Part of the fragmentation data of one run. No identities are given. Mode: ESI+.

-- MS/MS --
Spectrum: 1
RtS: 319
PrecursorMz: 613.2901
M/Z       I(rel)
===================
123.1226  53
139.0782  53
160.0917  57
163.1218  50
193.1265  58
210.0553  46
210.8310  55
221.1702  45
223.1198  45
227.0656  50
227.1359  56
245.1302  48
249.0582  58
267.1566  52
290.1838  47
293.2488  45
312.1703  54
321.2303  46
369.2608  51
397.1864  47
401.2298  46
410.2756  48
421.2522  45
425.1862  90
439.2670  50
454.2079  47
500.2275  58
548.3044  46
561.3522  50
562.3912  45
563.3676  53
585.2816  50
593.3531  47
597.3375  48
611.3441  100
613.2878  49

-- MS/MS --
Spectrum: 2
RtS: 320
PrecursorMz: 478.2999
M/Z       I(rel)
===================
93.0652   35
97.0990   29
108.0975  32
120.0843  30
121.1016  34
135.0820  30
137.0833  39
138.0603  31
155.1040  33
177.1099  37
177.1284  33
191.1054  34
193.1597  29
199.1456  46
203.0670  43
217.1427  46
221.1140  49
227.1277  58
241.1779  33
245.1370  93
246.0119  30
247.1825  46
251.1458  39
254.1413  31
255.0580  29
269.2708  37
273.1717  49
274.1731  29
319.2702  45
336.1796  45
338.2678  30
338.3064  46
374.2658  30
443.2654  100
461.2384  36
461.2784  29

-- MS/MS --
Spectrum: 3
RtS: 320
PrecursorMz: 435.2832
M/Z       I(rel)
===================
84.0437   21
107.0830  27
121.0410  23
122.0353  17
122.1012  20
125.0937  14
135.1143  16
139.0501  23
161.1297  19
165.1287  31
171.0773  16
194.1917  15
199.0643  17
199.1148  23
200.1259  21
213.1205  27
219.0673  25
229.1073  22
267.1026  18
275.2043  19
282.1467  17
287.1609  24
291.1532  19
299.0932  20
303.1500  24
307.1539  14
310.1855  23
358.1416  15
397.1389  13
417.2186  14
417.2708  31
419.1536  16
421.1584  20
424.1747  19
433.2459  21
435.2819  100

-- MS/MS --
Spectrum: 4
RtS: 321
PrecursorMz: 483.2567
M/Z       I(rel)
===================
97.0344   29
119.0865  20
124.1151  18
167.1016  18
169.1250  22
175.1182  19
183.0992  17
191.0300  16
195.1514  24
196.0996  18
225.1079  20
241.1564  21
245.1428  18
249.0489  24
261.0424  20
265.2151  22
267.1515  20
279.0831  19
283.1581  19
285.2172  18
293.1750  20
295.2653  19
303.1293  21
323.2217  19
344.2132  20
346.1782  21
363.2120  24
391.1205  27
416.2812  20
439.2380  27
440.3261  17
441.2652  19
445.2119  18
480.3067  17
481.2250  22
483.2579  100

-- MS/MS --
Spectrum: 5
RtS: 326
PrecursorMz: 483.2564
M/Z       I(rel)
===================
91.0529   30
106.0712  34
109.0669  32
114.0938  37
119.0821  34
125.0981  29
127.1139  31
141.1300  31
145.0656  29
166.1008  28
179.0997  39
185.1303  25
189.0102  31
193.0796  27
207.1697  25
214.9178  35
217.1618  29
225.1257  35
227.0567  28
241.1501  26
258.0638  29
281.1291  37
297.0716  25
297.2086  25
299.0794  26
301.2216  28
362.1669  26
382.1495  32
429.2914  30
431.2790  28
433.2588  34
451.2681  29
461.5457  31
463.2727  28
480.3524  29
483.2553  100

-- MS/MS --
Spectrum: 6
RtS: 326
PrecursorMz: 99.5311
M/Z       I(rel)
===================
79.0181   100
88.0282   84

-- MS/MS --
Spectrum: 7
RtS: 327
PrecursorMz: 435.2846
M/Z       I(rel)
===================
83.0497   19
93.0691   19
121.0373  52
141.1300  19
153.0943  18
155.0808  21
156.1149  23
163.1421  18
165.1235  17
175.0997  22
177.1152  27
201.1424  18
208.1006  22
227.1585  25
228.0553  17
237.1872  20
259.1347  16
275.2010  17
279.2092  22
282.1166  20
289.2634  19
291.1972  22
306.1304  21
321.1591  23
346.1558  22
353.2263  16
385.2140  18
386.0963  19
388.2516  16
399.2055  17
399.2691  16
401.2677  20
403.2473  18
417.2744  19
425.2356  18
435.2843  100

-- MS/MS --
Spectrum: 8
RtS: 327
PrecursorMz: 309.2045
M/Z       I(rel)
===================
93.0691   56
99.0856   67
123.0785  32
153.0869  28
165.0903  34
167.1221  33
189.1305  65
191.1013  39
203.0755  31
207.1411  62
217.0944  13
235.0550  61
263.0891  32
276.1318  51
283.0356  39
289.0437  43
291.1944  100
295.2242  38

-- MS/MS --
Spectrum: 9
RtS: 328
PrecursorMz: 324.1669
M/Z       I(rel)
===================
82.9501   87
102.0661  56
105.0682  50
129.0602  55
131.0894  63
133.0643  87
136.0495  47
137.0554  53
147.0816  67
151.0693  96
157.0665  59
157.1026  48
160.1245  54
161.0687  51
174.0663  54
176.0824  98
177.0896  78
182.0731  51
185.0956  54
187.1102  50
188.0736  51
189.0869  47
190.0942  53
201.0912  50
209.1258  50
215.0986  62
229.1194  65
239.1002  46
242.1267  55
247.1076  60
247.1576  59
266.1873  59
269.1176  51
283.0558  51
307.1889  54
324.1678  100

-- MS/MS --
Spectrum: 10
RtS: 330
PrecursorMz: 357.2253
M/Z       I(rel)
===================
95.0881   28
97.0990   23
109.0982  27
120.9705  36
123.0852  32
123.1183  26
133.0702  63
133.0977  24
139.0689  23
151.1086  33
157.0821  36
157.1326  24
163.0754  50
167.1068  30
173.1351  26
183.1450  34
201.1313  45
213.1058  36
215.1716  28
245.1647  26
265.1440  44
266.1452  21
292.1991  26
307.1994  28
311.2580  38
317.2206  31
329.1639  26
331.2229  29
336.6648  26
339.1863  30
339.2230  28
340.6524  33
341.1810  30
355.1797  24
355.2846  21
357.2274  100

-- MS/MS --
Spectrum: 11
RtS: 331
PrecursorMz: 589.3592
M/Z       I(rel)
===================
79.0518   39
95.0880   53
103.1031  40
113.1002  47
115.0771  39
119.0844  40
123.0786  42
125.0978  85
127.0805  46
137.0252  38
157.1002  53
167.1428  45
169.0837  40
170.0596  41
171.1008  39
189.1116  49
193.1627  52
201.1565  43
227.1262  75
227.1707  46
251.1271  42
258.0960  41
279.2294  48
291.2124  48
295.1972  59
301.1736  55
328.1656  50
387.2382  85
397.2132  42
399.2338  40
430.2545  100
433.3047  42
529.3126  40
569.3338  62
573.3633  46
587.3696  85

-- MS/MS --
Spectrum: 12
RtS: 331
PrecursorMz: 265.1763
M/Z       I(rel)
===================
97.0325   97
144.0929  68
151.1159  73
219.1734  34
229.1285  82
231.1702  100

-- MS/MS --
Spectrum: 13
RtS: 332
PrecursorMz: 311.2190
M/Z       I(rel)
===================
83.0480   52
93.0730   89
95.0841   50
114.0897  61
121.0995  76
125.0293  62
135.1306  100
149.0919  85
162.0725  60
173.1142  57
174.9999  52
185.1115  50
193.0853  79
196.0690  25
201.1313  75
208.1123  36
209.1201  58
213.1497  73
213.2252  63
231.1037  74
235.1681  39
247.1483  21
268.2654  70
275.0727  67
275.1997  60
288.1423  67
291.1297  86
293.1446  37
293.1990  58
294.2757  17
295.1801  17
298.6810  98
306.3325  50

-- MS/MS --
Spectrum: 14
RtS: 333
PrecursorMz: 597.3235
M/Z       I(rel)
===================
127.0766  52
135.0797  24
163.1143  21
203.1324  29
223.0903  23
230.1467  21
251.1649  27
261.1004  23
289.1792  26
293.2331  25
304.2242  20
309.1747  22
311.1318  22
319.1958  24
328.1512  24
331.1035  23
343.1778  22
354.1726  28
366.1468  22
377.2805  22
407.1693  21
408.1928  22
409.2139  35
424.2773  29
446.2152  25
454.1787  32
511.4008  20
543.3193  21
550.2851  24
566.6569  21
577.2828  21
579.3573  23
580.2767  23
594.3342  21
595.3101  38
597.3213  100

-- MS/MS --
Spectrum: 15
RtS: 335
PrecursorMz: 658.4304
M/Z       I(rel)
===================
95.0899   8
97.0990   7
127.0759  6
149.0612  9
165.9908  7
177.1180  6
186.1000  7
195.1002  6
217.1678  8
242.2545  6
243.1642  6
278.2874  8
290.1840  7
301.1770  6
308.2960  44
309.2937  13
310.3012  9
326.3056  21
327.3123  8
335.1927  6
337.1080  10
337.8878  9
340.1144  9
343.1556  6
344.3148  100
344.3859  8
345.3163  30
346.3250  6
381.1633  9
400.1716  7
439.3381  6
473.2617  6
515.2839  6
619.2634  6
623.3588  8
637.5370  7

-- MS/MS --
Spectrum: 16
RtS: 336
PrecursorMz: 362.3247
M/Z       I(rel)
===================
95.0821   22
97.1010   31
99.0856   41
105.0683  26
109.1002  32
119.0561  28
125.0937  24
127.1086  35
145.1041  33
149.0603  25
163.0737  28
173.1167  24
175.1261  31
201.1473  80
215.1366  33
217.1444  51
219.1586  52
223.1674  24
229.1375  25
237.2303  32
249.1807  27
263.0796  35
265.0890  22
269.1633  27
283.8089  26
297.2500  31
298.1692  32
325.1940  26
341.1303  48
341.1699  23
341.6805  27
342.1510  25
343.2483  100
344.2465  27
345.1729  23
359.1358  26

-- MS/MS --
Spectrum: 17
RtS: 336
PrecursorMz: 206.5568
M/Z       I(rel)
===================
105.0331  100
106.0405  12
141.0947  12
149.0992  14
160.9936  13
161.0112  20
179.0040  27
179.0306  12
180.1015  12
195.0488  45
195.0959  25
197.0143  35
198.0503  5
204.0522  38
204.1223  19
205.0493  10

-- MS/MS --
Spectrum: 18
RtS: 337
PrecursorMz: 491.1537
M/Z       I(rel)
===================
105.0340  8
106.0357  4
127.1050  3
149.0597  17
160.9909  9
164.9857  3
165.1236  3
178.9998  5
189.1251  3
193.1597  3
198.0187  4
249.0457  4
256.0558  3
267.0543  7
269.2219  3
282.0766  3
285.0591  3
298.1725  3
318.0601  3
334.0974  100
334.3245  3
335.0975  9
335.2253  4
336.0521  3
336.0919  12
337.0983  4
345.0593  3
351.1522  3
367.2962  3
371.0858  6
372.0869  3
384.0991  3
394.2088  3
397.2419  3
475.1076  11
488.0446  3

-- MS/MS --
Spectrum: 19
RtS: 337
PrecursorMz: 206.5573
M/Z       I(rel)
===================
90.8653   15
105.0343  100
106.0396  22
147.9894  19
160.9884  25
169.0060  11
173.1193  11
178.9996  27
180.0134  21
182.9701  9
189.1880  6
195.0473  62
197.0128  42
197.8908  12
204.0516  17

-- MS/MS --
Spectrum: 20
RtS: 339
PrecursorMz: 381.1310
M/Z       I(rel)
===================
90.0221   5
93.0730   5
99.0797   5
142.9973  7
147.1177  9
169.1198  5
179.1104  6
181.0846  8
193.1267  5
197.1338  5
209.1345  4
229.1164  7
235.1375  7
236.1445  4
241.0793  8
243.0959  8
279.2393  6
288.0950  7
289.1723  7
291.1873  5
299.1518  7
341.1185  5
345.2394  5
350.1919  9
353.6938  7
357.0140  7
361.2333  6
363.3144  6
364.1409  5
365.2343  6
367.2773  5
374.7517  7
379.2136  4
379.2705  6
379.2837  7
381.1335  100

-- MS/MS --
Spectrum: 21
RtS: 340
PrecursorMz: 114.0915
M/Z       I(rel)
===================
114.0921  100

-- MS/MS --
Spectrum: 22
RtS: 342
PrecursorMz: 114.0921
M/Z       I(rel)
===================
113.9433  13
114.0643  27
114.0914  100
114.1280  26

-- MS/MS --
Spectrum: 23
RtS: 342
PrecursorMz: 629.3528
M/Z       I(rel)
===================
93.0711   58
97.0991   54
133.1047  76
139.0737  58
143.1063  50
147.1131  57
197.1340  50
199.1347  62
209.1375  56
220.0397  54
227.1225  50
245.1337  48
247.1548  49
249.1653  52
271.8020  49
290.0658  51
293.1885  49
296.1819  58
353.2680  50
355.2160  54
387.2580  75
389.2047  54
436.6758  47
437.2726  50
441.2624  50
444.2524  49
453.2468  50
461.2973  48
525.3868  47
593.3277  60
611.3395  100
611.4233  62
626.3499  70
627.2842  76
627.3307  75
627.4085  63

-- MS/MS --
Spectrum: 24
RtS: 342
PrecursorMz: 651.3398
M/Z       I(rel)
===================
92.0612   57
93.0692   44
132.0883  45
155.0835  42
166.0627  46
179.1053  42
181.0512  50
197.0558  40
217.1270  41
225.1141  60
225.1410  44
245.1510  45
248.1715  63
258.1664  59
334.1675  40
343.1412  45
365.2042  44
373.2335  41
407.4304  67
409.2260  83
434.2242  46
461.3177  46
463.2264  52
490.3361  48
504.2603  40
522.2929  44
526.5905  50
551.6573  42
555.3007  42
578.3536  43
579.3771  40
613.4014  47
615.3423  52
648.4288  45
649.3555  52
651.3421  100

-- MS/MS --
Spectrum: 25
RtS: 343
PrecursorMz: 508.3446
M/Z       I(rel)
===================
122.1036  41
130.1580  31
139.1136  30
145.0994  39
149.0993  41
155.1058  34
164.0450  43
215.1776  39
221.1232  29
225.1797  31
226.1294  32
227.1335  43
237.0683  32
239.0896  31
243.1427  33
247.1360  34
264.2031  47
275.2080  29
293.2231  32
297.2605  40
307.1509  30
381.2957  44
389.2165  41
391.2468  38
399.2358  100
400.2432  63
416.2614  33
417.7350  32
424.2817  53
446.2407  29
455.2260  34
469.2832  31
476.2640  34
488.2561  31
500.2550  31
505.2817  32

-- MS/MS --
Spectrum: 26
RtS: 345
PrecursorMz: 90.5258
M/Z       I(rel)
===================
79.2676   21
88.0264   100

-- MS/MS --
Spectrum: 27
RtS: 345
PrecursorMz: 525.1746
M/Z       I(rel)
===================
95.0492   12
97.1010   11
98.1066   13
99.0501   13
127.0738  10
131.0826  9
147.1275  9
150.0645  9
156.9756  10
161.1324  11
173.1273  10
191.1043  12
209.1163  12
214.0970  13
223.1290  9
233.1179  14
253.1885  9
280.1970  9
289.1488  10
333.0925  11
349.2106  10
369.1893  9
381.2217  10
401.1905  9
450.2304  10
452.1433  10
455.2598  9
488.3262  10
489.7462  12
507.3271  11
508.9134  11
523.1926  14
523.2863  10
523.3231  18
523.4291  10
525.1744  100

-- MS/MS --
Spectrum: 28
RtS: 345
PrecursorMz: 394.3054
M/Z       I(rel)
===================
110.0694  84
111.0777  66
123.0434  57
123.0764  44
133.1001  53
156.0792  42
179.0786  51
188.9995  67
195.1349  46
209.0455  35
215.1979  57
238.1161  51
241.0331  34
245.0745  32
247.1422  40
265.9443  35
273.0915  32
279.1630  45
288.1964  32
289.2232  42
291.0212  38
291.1501  63
295.2075  35
312.2058  52
319.1817  36
337.8551  46
342.1512  46
348.2974  36
351.2941  40
361.2427  44
373.2026  60
375.2831  32
381.6527  48
385.2574  62
392.2263  47
394.3080  100

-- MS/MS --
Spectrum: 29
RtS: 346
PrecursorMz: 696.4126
M/Z       I(rel)
===================
91.0549   38
111.1132  32
123.0389  33
153.0920  39
161.1324  32
163.0638  32
166.0958  31
167.1325  31
179.1743  48
180.0909  38
181.1285  46
191.1042  32
219.1086  34
227.1228  42
242.1639  34
263.2418  47
281.1427  34
309.1976  31
315.1138  31
316.1982  32
324.1374  35
325.6747  30
328.2124  31
332.1135  38
355.2835  100
361.7172  40
393.2229  46
456.2485  46
473.3310  31
517.3431  31
569.6516  35
572.8207  36
643.4537  34
677.4298  36
693.3790  55
694.4629  31

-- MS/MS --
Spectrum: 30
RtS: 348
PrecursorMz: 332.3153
M/Z       I(rel)
===================
83.9381   15
105.0337  13
125.0982  13
125.1271  16
135.1190  13
139.1557  9
149.0610  100
150.0618  12
153.1289  19
155.1453  11
161.0971  20
179.1424  12
187.0423  11
198.0812  20
200.1486  13
215.1745  11
232.1566  20
249.0647  20
254.2556  17
263.0764  18
263.2441  10
279.2826  10
281.2458  36
295.2245  20
296.2843  14
297.1575  9
298.3204  11
299.2558  4
305.1576  18
314.3556  14
317.2702  15
320.1520  14
332.3196  31

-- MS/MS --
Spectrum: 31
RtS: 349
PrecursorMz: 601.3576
M/Z       I(rel)
===================
90.0561   37
121.0995  35
124.0841  33
126.0985  35
173.0958  28
179.0679  28
199.1654  32
201.1341  31
219.1498  32
227.1281  77
235.1558  31
243.2076  29
260.1504  31
267.2133  29
301.1547  28
321.2769  32
327.1400  28
329.1242  28
333.1686  32
335.2292  31
384.1655  32
395.2438  36
397.2207  61
398.2215  42
413.2539  49
413.2917  30
429.2176  29
456.1721  31
468.3144  38
563.3287  31
565.2806  35
565.3373  62
581.3354  36
583.3494  100
599.3331  30
601.3645  44

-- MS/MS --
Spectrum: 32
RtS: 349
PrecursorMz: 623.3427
M/Z       I(rel)
===================
107.0851  25
140.0694  18
141.0924  18
161.0920  18
165.1262  19
179.0706  21
179.1025  20
195.1098  25
227.1293  19
229.1315  19
239.1448  21
241.1627  27
245.1429  18
246.1025  19
248.9110  22
253.1346  21
294.1290  20
324.2949  19
333.1831  21
337.0990  20
374.9326  21
384.9725  19
393.1244  18
399.1821  21
414.2194  33
415.2761  19
417.2229  19
437.2115  32
437.2582  25
499.2681  19
542.2841  20
562.2739  21
583.2831  21
587.3519  22
621.3291  22
623.3359  100

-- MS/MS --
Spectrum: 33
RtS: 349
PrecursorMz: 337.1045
M/Z       I(rel)
===================
90.9771   31
100.0776  41
133.1046  65
135.1144  30
140.1376  36
178.1035  36
181.1275  24
203.0700  18
203.1153  53
219.0204  22
219.1822  40
233.1542  49
244.1137  62
249.1776  41
254.1446  65
258.1982  49
259.1414  42
267.1255  38
272.1329  53
273.0947  100
279.2327  39
280.0438  54
291.1805  24
293.1581  41
320.2978  59
323.2039  14
325.1726  28
335.2278  85
337.1072  73

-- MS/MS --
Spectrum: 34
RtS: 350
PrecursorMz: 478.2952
M/Z       I(rel)
===================
125.0915  75
137.0601  94
141.0570  76
141.0900  100
149.1308  76
158.1009  73
159.1199  81
167.1042  72
175.1051  76
197.1143  91
200.0923  69
201.1679  91
237.1140  70
263.2280  84
277.1868  78
280.1736  87
289.2062  73
306.2872  67
307.0845  90
319.1887  72
333.1650  78
337.2775  93
349.1598  91
353.2416  76
367.1478  69
373.2485  69
406.0869  72
408.1004  87
416.2246  69
421.2159  72
433.3378  90
445.2708  96
450.2725  82
459.4046  100
462.3494  70
476.2625  87

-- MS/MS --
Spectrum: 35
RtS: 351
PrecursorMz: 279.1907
M/Z       I(rel)
===================
105.0704  77
112.9903  57
114.0918  79
117.0711  100
121.0601  27
123.1139  44
124.9870  77
145.0993  76
163.1143  81
167.9843  67
171.1216  65
171.1424  61
184.0747  56
188.1532  67
190.0778  68
191.0795  41
194.1031  59
199.0784  61
203.1890  64
212.9814  89
224.1010  56
234.1448  63
235.1406  68
238.0087  39
240.0926  25
253.0808  31
256.0051  67
257.8373  88
259.1221  72
279.1922  49

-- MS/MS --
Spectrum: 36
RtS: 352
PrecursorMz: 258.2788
M/Z       I(rel)
===================
97.1010   5
99.0837   5
141.0876  4
183.2042  3
195.0376  5
222.1974  5
223.9849  4
225.1169  5
227.2486  4
239.2001  5
240.2751  4
241.2120  4
241.2707  4
256.3018  16
258.2795  100

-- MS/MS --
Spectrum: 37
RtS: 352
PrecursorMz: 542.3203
M/Z       I(rel)
===================
89.0683   33
99.0797   45
104.1036  34
111.0776  38
123.0798  33
153.1313  39
169.0914  39
191.1042  34
191.1400  36
193.1295  41
208.1037  35
209.1181  35
227.1270  32
231.1672  45
245.1149  36
293.1173  39
293.2228  35
335.2365  42
362.1975  41
369.2382  35
371.2617  36
373.2216  34
404.4821  36
419.6546  39
467.1364  34
469.3388  36
477.3141  34
483.2444  44
483.3352  33
484.2507  44
498.4788  34
507.5060  35
525.3099  34
525.3839  41
529.3307  38
542.3261  100

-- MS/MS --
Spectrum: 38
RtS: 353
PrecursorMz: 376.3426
M/Z       I(rel)
===================
91.0530   44
109.0670  57
111.0797  49
129.0737  48
132.9831  42
139.1486  17
147.1250  50
151.1501  39
203.1578  44
207.1126  58
215.1074  39
217.2030  37
233.1147  35
237.1599  35
245.1242  43
254.0717  27
259.1349  46
271.0878  50
301.1356  30
311.1879  39
312.2162  35
318.1524  49
322.3218  34
323.2289  30
324.0336  44
326.1376  56
330.2973  38
340.3265  56
341.2306  40
341.2691  56
342.1290  47
347.6705  51
360.2517  49
369.8611  31
374.3593  60
376.3481  100

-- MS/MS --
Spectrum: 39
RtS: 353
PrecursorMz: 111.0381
M/Z       I(rel)
===================
79.0182   100
87.0035   90
88.0226   81
96.0110   75
98.0003   19
99.0134   88
100.0311  74

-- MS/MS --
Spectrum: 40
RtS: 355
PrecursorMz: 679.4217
M/Z       I(rel)
===================
105.0744  87
109.1085  100
128.0436  82
137.1372  97
163.1167  82
183.1099  82
201.1650  96
203.1747  98
220.1308  96
221.1318  81
227.1300  82
231.1247  90
232.1171  98
240.8076  91
241.1933  96
253.1612  94
264.1058  88
303.1949  81
332.9507  93
333.2119  90
363.1828  91
423.2940  96
454.3097  88
469.3170  82
469.3471  85
471.3346  87
481.2611  85
535.3757  90
547.2297  82
561.3405  84
592.4211  85
624.3740  97
659.3893  91
664.4078  82
671.9249  91
677.2637  88

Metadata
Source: Homo sapiens
Instrument: maXis
This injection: extract: ethanol-water (1:1); method: C18 reverse phase, ESI positive, maXis; clinical group: healthy; material: skin swab
Title: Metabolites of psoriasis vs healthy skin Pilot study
